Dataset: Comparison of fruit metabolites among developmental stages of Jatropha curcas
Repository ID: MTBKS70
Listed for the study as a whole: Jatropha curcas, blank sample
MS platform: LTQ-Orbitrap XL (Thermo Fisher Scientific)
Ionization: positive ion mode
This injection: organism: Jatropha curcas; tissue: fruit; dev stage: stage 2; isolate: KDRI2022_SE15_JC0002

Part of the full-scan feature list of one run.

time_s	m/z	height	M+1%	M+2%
407	138.059	2.1e5	-	-
407	608.203	2.0e5	20	-
407	441.082	1.7e5	21	-
407	340.066	1.4e5	33	-
407	332.077	1.3e5	-	-
407	161.045	1.2e5	-	-
407	603.135	1.2e5	-	-
407	139.052	1.2e5	-	-
407	573.166	1.1e5	-	-
407	763.191	1.1e5	-	-
407	138.062	1.1e5	-	-
407	415.092	1.1e5	-	-
407	157.013	1.0e5	-	-
407	138.047	1.0e5	-	-
407	138.048	9.2e4	-	-
407	629.133	8.8e4	-	-
407	1094.362	6.6e4	-	-
408	218.102	4.2e5	-	-
408	275.103	4.1e5	-	-
408	571.235	3.7e5	24	-
408	742.261	2.3e5	26	-
408	471.096	2.1e5	21	-
408	423.071	1.9e5	-	-
408	605.204	1.3e5	-	-
408	119.070	1.0e5	-	-
408	425.177	8.8e4	-	-
408	445.193	8.7e4	-	-
408	369.103	7.1e4	-	-
408	189.051	6.7e4	-	-
408	694.204	6.6e4	-	-
408	228.039	6.5e4	-	-
408	643.093	6.5e4	-	-
410	277.103	5.6e5	12	-
410	356.061	4.0e5	29	-
410	348.072	3.3e5	21	-
410	411.071	2.4e5	-	-
410	373.047	1.9e5	26	-
410	473.072	1.9e5	19	-
410	468.087	1.7e5	30	-
410	321.003	1.4e5	-	-
